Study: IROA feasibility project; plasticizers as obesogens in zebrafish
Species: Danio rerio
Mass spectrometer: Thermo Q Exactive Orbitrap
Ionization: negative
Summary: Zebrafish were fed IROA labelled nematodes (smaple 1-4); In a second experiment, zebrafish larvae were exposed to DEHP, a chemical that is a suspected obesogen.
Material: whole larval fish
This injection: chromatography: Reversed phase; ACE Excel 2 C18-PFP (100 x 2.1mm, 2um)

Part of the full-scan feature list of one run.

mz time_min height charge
118.016 0.05 3.7e6 -
107.036 0.05 8.9e5 -
120.032 0.05 2.4e5 -
93.020 0.06 2.9e5 -
163.908 0.06 1.9e5 -
82.954 0.06 1.7e5 -
132.868 0.06 3.5e5 -
134.865 0.06 3.4e5 -
112.985 0.06 4.2e6 1
258.915 0.06 6.7e5 1
126.881 0.06 4.8e5 -
128.878 0.06 2.8e5 -
326.902 0.06 2.7e5 -
102.956 0.06 2.1e5 -
190.928 0.07 9.9e6 1
146.939 0.07 9.5e6 1
336.858 0.07 1.7e6 1
180.900 0.07 1.6e6 1
308.863 0.07 1.4e6 1
102.948 0.07 1.3e6 1
136.910 0.07 9.7e5 -
187.929 0.07 8.1e5 -
170.870 0.07 7.4e5 1
326.829 0.07 6.6e5 -
188.933 0.07 6.2e5 -
143.939 0.07 5.7e5 -
144.943 0.07 5.7e5 -
320.887 0.07 5.3e5 -
180.973 0.07 4.8e5 -
240.910 0.07 4.4e5 1
408.787 0.07 3.3e5 -
138.907 0.07 2.9e5 -
262.858 0.07 2.6e5 -
178.978 0.07 2.1e5 -
196.895 0.07 2.1e5 -
316.802 0.07 2.1e5 -
298.835 0.07 2.1e5 -
328.827 0.07 2.1e5 -
334.862 0.07 2.1e5 -
189.931 0.07 2.0e5 -
137.024 0.07 1.8e5 -
145.942 0.07 1.8e5 -
121.030 0.07 1.6e5 -
306.868 0.07 1.6e5 -
96.969 0.07 3.7e5 -
84.008 0.07 2.4e5 -
141.030 0.07 2.0e5 -
125.035 0.07 1.6e5 -
88.003 0.08 9.9e5 -
83.025 0.08 5.9e5 -
232.902 0.08 3.2e5 -
188.913 0.08 3.2e5 -
103.003 0.08 2.5e5 -
130.014 0.08 2.3e5 -
144.923 0.08 1.6e5 -
89.991 0.13 5.4e5 -
72.992 0.14 3.8e5 -
85.004 0.15 5.2e5 -
100.004 0.15 7.1e5 1
85.004 0.16 5.1e5 -
118.998 0.30 3.8e5 -
88.003 0.30 2.5e5 -
89.075 0.44 1.7e5 -
156.975 0.46 4.2e5 -
110.970 0.46 9.1e5 -
200.965 0.47 1.4e6 1
89.075 0.51 1.8e5 -
116.983 0.51 2.7e6 -
88.899 0.51 1.6e5 -
220.939 0.55 3.6e5 -
202.941 0.56 1.7e6 1
176.961 0.56 5.6e5 1
150.983 0.56 5.2e5 1
228.959 0.56 2.4e5 1
256.955 0.57 1.8e5 1
178.978 0.57 2.8e6 1
174.828 0.57 1.9e5 -
206.973 0.58 8.0e5 1
148.950 0.58 2.2e5 1
290.947 0.58 1.0e6 1
130.984 0.58 6.2e5 1
158.979 0.59 5.4e6 1
272.959 0.59 1.2e6 1
418.895 0.59 7.2e5 1
200.953 0.59 6.6e5 -
152.978 0.59 6.6e5 1
402.917 0.59 5.0e5 1
114.988 0.59 4.0e5 1
270.943 0.59 2.3e5 -
288.936 0.59 2.8e6 1
304.914 0.59 1.8e6 1
156.963 0.59 1.5e6 -
262.935 0.59 9.6e5 1
172.940 0.59 8.0e5 -
286.920 0.59 7.2e5 1
302.899 0.59 5.7e5 1
434.870 0.59 4.2e5 1
216.930 0.59 3.6e5 -
416.879 0.59 2.3e5 1
330.909 0.59 2.3e5 1
246.958 0.59 2.1e5 1
174.956 0.60 9.2e6 1
146.961 0.60 1.3e6 1
157.963 0.60 2.0e5 -
346.887 0.60 2.0e5 -
218.946 0.60 1.3e6 1
178.948 0.60 2.1e5 -
134.875 0.60 1.8e5 -
178.957 0.60 1.8e5 -
278.907 0.60 1.6e5 -
306.926 0.60 1.9e6 -
164.927 0.61 3.4e5 -
136.872 0.61 2.0e5 -
180.862 0.61 1.7e5 1
132.868 0.61 1.7e5 -
170.833 0.61 6.0e5 1
168.836 0.61 3.8e5 -
134.865 0.62 1.6e5 -
240.928 0.62 4.6e5 1
224.950 0.62 1.9e5 1
242.943 0.63 9.4e5 1
226.966 0.63 5.5e5 1
294.953 0.63 3.0e5 1
308.914 0.63 2.3e5 -
310.930 0.63 4.7e5 1
378.919 0.63 3.9e5 1
228.960 0.63 3.6e5 1
220.939 0.63 2.6e5 1
362.940 0.63 2.2e5 1
376.902 0.63 1.8e5 -
514.896 0.63 1.7e5 1
156.975 0.64 2.6e6 -
312.942 0.64 1.2e6 1
290.935 0.64 5.2e5 -
224.963 0.64 4.0e5 1
380.904 0.64 2.8e5 1
268.953 0.64 2.5e5 -
128.981 0.64 2.4e5 -
238.931 0.64 1.6e5 -
424.920 0.64 8.5e5 1
358.921 0.64 2.9e5 -
246.944 0.64 1.6e6 1
314.933 0.64 1.4e6 1
648.876 0.64 3.4e5 1
792.856 0.64 2.3e5 -
586.880 0.64 2.1e5 1
448.893 0.64 1.7e5 1
654.866 0.64 1.6e5 1
316.947 0.65 5.2e6 1
384.936 0.65 2.8e6 1
452.921 0.65 2.2e6 1
520.909 0.65 1.5e6 1
588.894 0.65 1.0e6 1
656.881 0.65 5.5e5 1
84.990 0.65 4.3e5 -
724.873 0.65 3.9e5 1
518.896 0.65 3.1e5 -
112.985 0.65 2.4e7 1
248.960 0.65 7.7e6 1
180.972 0.65 4.1e6 1
536.885 0.65 6.8e5 1
264.934 0.65 6.3e5 -
382.921 0.65 4.1e5 1
450.907 0.65 3.8e5 1
672.856 0.65 3.3e5 1
808.837 0.65 1.8e5 1
468.897 0.65 8.0e5 1
332.921 0.65 7.3e5 1
400.908 0.65 6.4e5 1
604.874 0.65 5.1e5 1
262.919 0.65 3.0e5 1
740.848 0.65 2.8e5 1
128.959 0.66 3.8e5 1
330.905 0.66 2.8e5 -
552.860 0.66 1.6e5 1
254.916 0.67 3.7e5 -
200.965 0.67 5.2e6 1
110.970 0.67 2.4e6 1
186.930 0.67 4.0e5 -
222.050 0.67 3.9e5 1
216.939 0.67 2.5e5 -
172.022 0.67 6.2e5 1
164.947 0.67 5.5e5 -
254.926 0.67 3.4e5 -
322.916 0.67 2.0e5 -
241.091 0.67 1.7e5 -
231.099 0.68 3.4e6 1
164.957 0.68 1.5e6 -
154.062 0.68 1.2e6 1
232.944 0.68 3.5e5 -
185.094 0.68 3.5e5 1
230.092 0.68 2.8e5 -
104.035 0.68 7.2e5 1
102.956 0.68 6.9e5 -
172.958 0.68 3.3e5 -
104.954 0.68 2.8e5 -
118.942 0.68 2.2e5 -
161.993 0.68 1.7e5 -
208.947 0.69 7.5e5 1
146.946 0.69 6.4e5 -
72.992 0.69 3.1e5 -
320.925 0.69 2.1e5 -
148.944 0.69 2.1e5 -
118.951 0.69 1.9e5 -
221.070 0.69 3.4e6 1
96.960 0.69 2.7e6 -
154.928 0.69 1.4e6 -
208.936 0.69 7.6e5 -
216.928 0.69 5.3e5 -
156.925 0.69 4.5e5 -
78.958 0.69 3.5e5 -
216.919 0.69 3.4e5 -
220.064 0.69 3.0e5 -
154.919 0.69 2.7e5 -
210.932 0.69 2.1e5 -
96.969 0.69 6.6e6 -
92.928 0.69 6.0e5 -
173.104 0.69 5.9e5 1
80.974 0.69 5.8e5 -
94.924 0.69 4.1e5 -
131.046 0.69 4.0e5 -
212.886 0.69 2.0e5 -
186.965 0.70 1.8e6 1
194.946 0.70 1.3e6 -
176.936 0.70 5.9e5 -
259.022 0.70 4.5e5 1
194.937 0.70 2.2e5 -
346.878 0.70 2.2e5 1
314.908 0.70 1.7e5 -
116.983 0.70 3.9e6 -
132.946 0.70 1.8e6 -
124.008 0.70 1.2e6 -
134.943 0.70 5.9e5 -
209.080 0.70 3.5e5 1
132.030 0.70 2.5e6 1
171.006 0.70 1.8e5 -
167.997 0.70 1.8e5 -
197.040 0.71 5.5e6 1
80.974 0.71 9.6e5 1
116.025 0.71 2.2e5 -
156.896 0.71 1.6e5 -
210.973 0.71 1.7e5 -
215.033 0.72 2.2e6 1
197.807 0.72 2.0e6 1
145.062 0.72 1.9e6 1
195.810 0.72 1.7e6 1
160.842 0.72 3.1e5 1
154.898 0.72 2.5e5 -
201.802 0.72 2.3e5 -
184.985 0.72 2.1e5 -
277.034 0.72 1.7e5 -
204.980 0.72 8.3e5 1
203.983 0.72 2.1e5 -
118.051 0.72 5.3e5 1
164.927 0.73 2.3e5 -
140.994 0.73 1.6e5 -
225.062 0.73 3.0e5 1
89.024 0.73 1.6e5 -
202.002 0.74 2.5e6 -
177.002 0.74 1.1e6 1
179.056 0.74 6.8e5 1
202.999 0.74 3.4e6 -
132.995 0.74 1.2e6 1
246.008 0.74 1.1e6 -
201.005 0.74 6.6e5 -
114.984 0.74 5.4e5 1
176.005 0.74 5.3e5 -
245.012 0.74 4.1e5 -
205.013 0.74 4.1e5 -
204.017 0.74 2.9e5 -
131.998 0.74 2.7e5 -
274.982 0.74 1.7e5 1
247.005 0.74 1.1e6 -
105.017 0.74 2.6e5 -
290.015 0.74 2.6e5 -
291.013 0.74 2.1e5 1
146.046 0.75 2.0e6 1
204.994 0.75 2.9e5 -
173.966 0.75 2.8e5 1
203.998 0.75 2.0e5 -
191.946 0.76 3.2e5 -
190.998 0.76 1.9e5 -
189.002 0.76 1.8e5 -
233.009 0.76 1.6e5 -
146.966 0.76 5.5e5 -
129.976 0.76 2.5e5 -
174.088 0.77 2.0e5 1
164.039 0.77 7.0e5 1
404.105 0.77 2.0e5 1
431.105 0.78 6.2e5 1
161.045 0.78 2.4e5 1
387.113 0.78 5.3e5 1
341.109 0.78 4.2e5 1
232.974 0.79 3.0e5 1
308.098 0.79 5.6e5 1
85.004 0.80 4.5e5 -
157.037 0.80 2.1e5 1
82.954 0.81 1.7e5 -
282.082 0.83 1.7e5 1
152.986 0.83 5.7e5 1
110.975 0.83 2.9e5 -
194.103 0.83 2.0e5 1
503.160 0.84 2.8e5 1
549.168 0.85 1.3e6 1
617.152 0.85 1.6e5 -
593.154 0.86 1.1e6 1
431.105 0.86 2.0e5 1
387.113 0.86 3.3e5 1
75.008 0.88 2.7e5 -
133.992 0.88 3.1e5 -
118.998 0.89 6.7e5 1
133.081 0.89 6.2e5 1
130.062 0.89 5.6e5 1
91.059 0.89 2.6e5 -
88.040 0.89 2.5e5 -
198.049 0.89 1.8e5 -
201.068 0.89 1.6e5 1
178.984 0.89 1.6e5 -
89.991 0.94 6.7e5 -
280.104 0.98 2.8e5 1
133.014 1.05 8.6e5 1
89.075 1.05 1.8e5 -
89.991 1.05 7.2e5 -
196.072 1.08 4.0e5 1
203.056 1.09 1.5e6 1
78.985 1.16 3.1e5 -
175.025 1.16 2.8e5 1
89.024 1.21 3.2e6 1
157.011 1.21 4.6e5 1
218.982 1.21 2.3e5 1
201.038 1.21 2.1e5 1
201.001 1.21 1.8e5 1
88.003 1.27 2.5e5 -
85.004 1.28 4.8e5 -
85.004 1.29 4.6e5 -
174.041 1.42 6.0e5 1
89.075 1.44 1.7e5 -
88.899 1.44 1.6e5 -
88.965 1.44 1.6e5 -
150.042 1.47 1.5e6 1
90.992 1.51 3.0e5 -
88.966 1.63 1.6e5 -
89.075 1.72 1.6e5 -
89.991 1.74 7.5e5 -
128.035 1.77 9.0e5 1
88.965 1.79 1.6e5 -
167.021 1.79 1.9e6 1
89.075 1.79 1.7e5 -
257.016 1.80 2.7e5 1
90.992 1.83 3.1e5 -
89.991 1.83 7.4e5 -
280.991 1.84 2.6e5 -
90.018 1.85 3.6e5 -
414.978 1.85 1.7e5 -
225.031 1.85 2.4e5 -
134.036 1.85 1.9e5 -
72.992 1.85 1.8e5 -
197.040 1.85 5.2e7 1
116.025 1.85 2.1e6 -
196.037 1.85 1.4e6 -
309.017 1.85 1.1e6 1
89.991 1.85 7.5e5 -
265.027 1.85 3.2e5 -
191.020 1.85 2.8e5 -
223.036 1.85 2.1e5 -
417.067 1.86 8.3e5 -
179.029 1.86 5.0e5 -
219.021 1.86 3.7e5 -
90.018 1.86 3.4e5 -
197.328 1.87 1.7e5 -
89.075 1.88 1.9e5 -
88.899 1.89 1.7e5 -
88.965 1.90 1.7e5 -
135.031 1.99 9.1e5 1
89.075 2.05 2.0e5 -
72.992 2.06 2.2e5 -
88.901 2.06 1.7e5 -
89.010 2.09 1.7e5 -
152.047 2.20 3.0e5 -
117.019 2.25 2.6e5 -
121.033 2.25 2.3e6 -
89.075 2.28 2.0e5 -
88.965 2.34 1.6e5 -
88.966 2.35 1.7e5 -
88.983 2.41 2.4e5 -
151.026 2.45 6.0e5 -
88.899 2.47 1.8e5 -
89.075 2.48 2.0e5 -
89.075 2.53 2.0e5 -
136.108 2.55 1.6e5 -
89.075 2.57 1.6e5 -
88.899 2.57 1.7e5 -
89.075 2.63 2.2e5 -
88.899 2.64 1.8e5 -
90.992 2.66 3.2e5 -
88.966 2.68 1.6e5 -
89.075 2.70 1.6e5 -
89.075 2.77 2.4e5 -
243.061 2.77 1.6e5 1
137.036 2.93 1.6e5 1
